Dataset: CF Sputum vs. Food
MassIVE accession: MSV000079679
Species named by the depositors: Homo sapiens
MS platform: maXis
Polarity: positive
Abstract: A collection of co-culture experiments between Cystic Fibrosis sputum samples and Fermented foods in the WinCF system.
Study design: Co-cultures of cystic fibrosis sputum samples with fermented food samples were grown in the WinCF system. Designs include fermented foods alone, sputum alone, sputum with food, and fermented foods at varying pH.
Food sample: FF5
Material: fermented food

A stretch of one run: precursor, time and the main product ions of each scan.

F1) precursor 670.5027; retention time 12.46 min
118.0851 [28]
177.0878 [25]
181.0490 [78]
182.0537 [27]
199.0578 [22]
276.1255 [38]
334.1252 [25]
337.2331 [35]
446.2497 [49]
447.2501 [45]
558.3759 [205]
559.3793 [69]
667.4041 [27]
670.5009 [1000]

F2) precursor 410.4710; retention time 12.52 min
83.0593 [81]
93.0728 [76]
103.0437 [77]
109.0990 [81]
123.1159 [81]
125.0001 [82]
135.1180 [85]
165.1637 [78]
184.0745 [78]
186.2230 [96]
287.1365 [73]
292.2928 [77]
391.3550 [93]
410.4691 [1000]

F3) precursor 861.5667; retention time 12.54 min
130.1616 [132]
184.0746 [143]
218.0483 [139]
262.1202 [159]
283.0215 [151]
287.1161 [147]
311.1119 [379]
380.1927 [139]
483.2560 [151]
575.4408 [149]
856.9927 [139]
858.5989 [230]
859.6132 [220]
861.5743 [1000]

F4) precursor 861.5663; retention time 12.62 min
184.0718 [183]
217.1051 [149]
272.1490 [115]
309.0942 [113]
311.1133 [188]
312.1110 [119]
351.1146 [154]
353.1191 [111]
383.1789 [119]
462.5296 [113]
717.6176 [122]
802.5715 [194]
859.5948 [169]
861.5709 [1000]

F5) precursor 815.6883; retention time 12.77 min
184.0733 [1000]
185.0748 [199]
186.0782 [60]
264.2681 [252]
265.2652 [44]
282.2861 [48]
604.5995 [52]
616.5950 [103]
618.6164 [55]
634.6072 [88]
796.6674 [46]
811.6073 [87]
812.6183 [49]
813.6158 [49]

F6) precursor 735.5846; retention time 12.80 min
184.0720 [1000]
185.0711 [116]
271.2547 [145]
287.3283 [128]
391.2563 [349]
392.2585 [211]
410.2687 [165]
457.2524 [116]
493.4057 [189]
521.3946 [163]
539.4024 [156]
592.6058 [123]
601.5236 [136]
735.5753 [222]

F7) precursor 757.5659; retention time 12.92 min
184.0731 [1000]
185.0747 [47]
185.1339 [35]
223.0617 [51]
267.0664 [46]
313.2842 [37]
355.0679 [64]
360.0369 [38]
371.1055 [46]
429.0976 [45]
755.4532 [35]
755.5755 [45]
755.6767 [37]
757.5666 [237]

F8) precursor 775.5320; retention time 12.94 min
184.0717 [683]
185.0811 [77]
191.1014 [80]
247.2408 [89]
267.0841 [136]
339.1372 [82]
339.2946 [88]
341.1628 [89]
401.9129 [86]
476.2768 [77]
632.5627 [104]
681.5693 [85]
771.4357 [85]
775.5303 [1000]

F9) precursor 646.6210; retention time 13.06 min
114.0689 [158]
126.0580 [113]
200.9558 [119]
206.1413 [119]
253.2753 [131]
263.2578 [164]
264.2679 [1000]
281.2589 [112]
282.2783 [374]
440.3501 [115]
614.6249 [140]
632.6423 [122]
643.5763 [167]
646.6258 [484]

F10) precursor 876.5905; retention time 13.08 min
144.0862 [180]
207.1340 [189]
323.1184 [226]
324.1116 [202]
510.3195 [174]
511.3169 [187]
593.2754 [191]
644.4689 [174]
815.5609 [160]
872.5938 [428]
873.6211 [277]
874.6008 [222]
874.6340 [266]
876.5932 [1000]

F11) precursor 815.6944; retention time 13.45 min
126.0557 [114]
184.0724 [1000]
185.0744 [186]
532.3129 [140]
558.4841 [114]
600.1304 [120]
615.5085 [112]
624.7354 [117]
638.3829 [106]
638.6168 [108]
648.3104 [122]
665.8177 [106]
720.6622 [114]
738.2499 [106]
